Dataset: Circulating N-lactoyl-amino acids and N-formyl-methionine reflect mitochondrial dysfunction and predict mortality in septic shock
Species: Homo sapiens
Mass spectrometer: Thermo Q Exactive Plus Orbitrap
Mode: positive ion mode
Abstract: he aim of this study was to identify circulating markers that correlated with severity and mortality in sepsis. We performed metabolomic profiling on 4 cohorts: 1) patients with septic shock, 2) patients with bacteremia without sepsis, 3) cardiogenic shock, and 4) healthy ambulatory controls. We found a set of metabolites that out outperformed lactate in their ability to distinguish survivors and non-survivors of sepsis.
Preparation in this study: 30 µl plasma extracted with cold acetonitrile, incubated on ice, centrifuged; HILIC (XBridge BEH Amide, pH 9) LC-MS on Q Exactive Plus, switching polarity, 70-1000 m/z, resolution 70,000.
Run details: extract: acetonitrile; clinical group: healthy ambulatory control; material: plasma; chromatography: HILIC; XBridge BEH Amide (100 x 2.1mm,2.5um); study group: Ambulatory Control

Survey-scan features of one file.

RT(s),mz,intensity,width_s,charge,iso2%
393,194.118,1.9e5,20,-,-
393,205.082,1.9e5,6,-,-
393,240.906,1.8e5,5,-,-
393,217.082,1.8e5,6,-,-
393,100.112,1.8e5,21,-,-
393,264.884,1.8e5,6,-,-
393,257.932,1.6e5,5,-,-
393,148.060,1.6e5,10,-,-
393,213.087,1.6e5,6,-,-
393,158.912,1.5e5,6,-,-
393,456.998,1.5e5,7,1,-
393,86.060,1.5e5,32,-,-
393,398.811,1.4e5,6,-,-
393,286.103,1.4e5,7,-,-
393,524.768,1.3e5,6,-,-
393,622.736,1.3e5,5,-,-
393,231.098,1.2e5,6,-,-
393,133.028,1.2e5,4,-,-
393,203.103,1.2e5,5,-,-
393,305.145,1.2e5,5,-,-
393,413.034,1.1e5,5,-,-
393,120.066,1.1e5,20,-,-
393,133.061,1.0e5,21,-,-
393,497.095,9.4e4,6,-,-
393,171.076,8.4e4,12,-,-
393,384.832,8.4e4,6,-,-
393,420.792,7.6e4,6,-,-
393,348.070,7.6e4,17,-,-
393,375.187,7.2e4,7,-,-
393,115.050,7.0e4,20,-,-
393,192.050,6.5e4,7,-,-
393,644.717,6.4e4,5,-,-
393,309.129,6.3e4,6,-,-
393,106.050,6.0e4,18,-,-
393,214.032,5.9e4,6,-,-
393,238.092,5.8e4,7,-,-
393,439.983,5.7e4,6,-,-
393,176.067,5.6e4,7,-,-
393,136.076,5.2e4,18,-,-
393,89.035,5.0e4,9,-,-
393,120.056,4.1e4,18,-,-
393,250.988,4.1e4,9,-,-
393,243.134,3.4e4,9,-,-
393,314.147,3.3e4,16,-,-
393,406.814,3.2e4,6,-,-
393,279.102,3.2e4,12,-,-
393,88.058,3.2e4,17,-,-
394,426.801,1.2e5,6,-,-
394,300.844,9.5e4,6,-,-
394,166.916,7.9e4,7,-,-
394,363.223,5.1e4,6,-,-
394,576.947,4.2e4,6,-,-
394,194.102,3.4e4,11,-,-
394,540.742,3.4e4,5,-,-
396,143.118,4.2e5,10,-,-
396,306.852,3.5e5,9,-,-
396,246.924,2.8e5,10,-,-
396,204.913,2.6e5,10,-,-
396,180.894,2.1e5,9,-,-
396,156.084,1.0e5,5,-,-
396,448.783,7.9e4,6,-,-
396,322.825,7.1e4,6,-,-
396,169.085,7.0e4,5,-,-
396,546.750,6.7e4,6,-,-
396,99.067,5.8e4,16,-,-
396,220.887,5.0e4,9,-,-
396,127.087,4.8e4,20,-,-
397,178.059,6.7e5,4,-,-
397,122.081,5.6e5,18,-,-
397,169.058,2.4e5,4,-,-
397,180.088,2.2e5,6,-,-
397,234.918,1.5e5,4,-,-
397,157.074,1.4e5,5,-,-
398,162.076,6.4e5,6,-,-
398,317.056,2.7e5,20,1,-
398,241.129,2.7e5,4,-,-
398,93.065,2.0e5,61,-,-
398,407.214,1.8e5,6,-,-
398,90.055,1.3e5,20,-,-
398,144.066,9.6e4,7,-,-
398,166.086,6.9e4,9,-,-
399,143.081,7.8e5,6,-,-
399,88.038,3.9e5,5,-,-
399,101.071,2.7e5,45,-,-
399,127.050,1.8e5,12,-,-
399,100.076,1.3e5,24,-,-
399,212.043,1.2e5,5,-,-
399,134.118,7.5e4,22,-,-
401,75.947,3.7e5,10,-,-
401,78.768,3.1e5,14,-,-
401,205.082,2.4e5,16,-,-
401,70.065,1.4e5,5,-,-
401,236.090,1.4e5,17,-,-
402,146.044,4.1e5,7,-,-
402,429.012,3.5e5,9,-,-
402,339.035,3.2e5,9,-,-
402,134.045,2.6e5,6,-,-
402,217.082,2.3e5,7,-,-
402,73.524,2.3e5,6,-,-
402,75.945,1.8e5,9,-,-
402,72.081,1.4e5,50,-,-
402,124.037,1.4e5,15,-,-
402,565.129,1.2e5,7,-,-
403,287.054,8.7e5,7,-,-
403,73.273,8.6e5,8,-,-
403,371.075,8.2e5,8,-,-
403,73.452,8.1e5,6,-,-
403,88.039,7.2e5,6,-,-
403,86.060,6.9e5,6,-,-
403,665.074,6.7e5,7,-,-
403,328.081,5.8e5,6,-,-
403,498.060,5.7e5,3,-,-
403,83.060,5.3e5,9,-,-
403,661.583,4.8e5,5,-,-
403,175.031,4.7e5,6,-,-
403,77.800,4.3e5,6,-,-
403,627.128,4.1e5,5,-,-
403,507.055,4.0e5,6,-,-
403,82.759,3.3e5,7,-,-
403,376.063,2.8e5,8,-,-
403,310.071,2.6e5,7,-,-
403,676.046,2.6e5,7,-,-
403,145.097,2.4e5,8,-,-
403,140.002,2.2e5,7,-,-
403,73.563,1.9e5,5,-,-
403,101.047,1.7e5,7,-,-
403,77.799,1.6e5,8,-,-
403,176.055,1.4e5,13,-,-
404,166.026,9.3e5,6,-,-
404,349.054,7.7e5,7,-,-
404,74.060,2.4e5,21,-,-
404,85.076,1.8e5,13,-,-
405,307.113,2.1e5,8,-,-
406,85.040,7.3e4,459,-,-
407,369.000,2.4e5,14,-,-
409,315.104,4.8e5,7,-,-
409,683.064,3.4e5,12,-,-
409,203.139,1.9e5,14,-,-
409,975.153,1.6e5,13,1,-
409,256.300,1.1e5,217,-,-
409,309.093,9.9e4,5,-,-
409,158.092,9.5e4,13,-,-
409,175.071,6.4e4,10,-,-
410,315.055,3.9e5,6,-,-
410,349.017,3.8e5,20,-,-
410,80.049,3.6e5,5,-,-
410,393.057,2.8e5,16,-,-
410,315.110,2.5e5,6,-,-
410,337.142,1.6e5,15,-,-
410,351.013,1.4e5,13,-,-
410,120.066,1.2e5,20,-,-
410,705.046,9.0e4,10,-,-
410,997.136,8.6e4,5,-,-
410,192.050,8.0e4,10,-,-
410,104.107,7.2e4,51,-,-
410,166.086,6.5e4,13,-,-
410,357.019,5.3e4,10,-,-
410,523.072,5.1e4,10,-,-
410,408.179,5.1e4,8,-,-
410,355.032,4.8e4,6,-,-
410,79.019,3.7e4,8,-,-
410,192.106,3.5e4,12,-,-
411,162.112,5.8e5,27,1,-
411,114.091,4.3e5,38,-,-
411,667.099,2.3e5,11,-,-
411,629.152,2.0e5,10,1,-
411,346.020,1.4e5,16,-,-
411,148.060,8.8e4,13,-,-
411,407.213,8.4e4,7,-,-
411,263.170,6.3e4,6,-,-
411,450.993,6.2e4,7,-,-
411,260.160,6.0e4,7,-,-
411,355.113,5.4e4,6,-,-
411,152.071,5.4e4,91,-,-
411,250.111,5.2e4,10,-,-
411,286.103,3.9e4,5,-,-
412,323.181,6.1e5,7,-,-
412,451.203,1.5e5,7,1,-
412,157.061,1.3e5,42,-,-
412,451.167,1.2e5,6,-,-
412,73.076,1.2e5,37,-,-
412,689.081,1.1e5,10,1,-
412,215.016,9.1e4,12,-,-
412,132.077,8.9e4,25,-,-
412,651.134,8.2e4,12,-,-
412,409.104,7.8e4,7,-,-
412,145.061,7.7e4,26,-,-
412,174.087,6.0e4,23,-,-
412,140.034,5.6e4,38,-,-
412,191.091,5.5e4,8,-,-
412,71.060,5.5e4,22,-,-
412,204.098,5.0e4,11,-,-
412,981.169,4.8e4,7,-,-
412,153.066,4.6e4,78,-,-
412,189.078,4.5e4,5,-,-
412,277.103,4.5e4,5,-,-
412,189.095,4.3e4,6,-,-
412,160.080,4.2e4,10,-,-
412,188.092,4.2e4,11,-,-
412,197.053,3.9e4,12,-,-
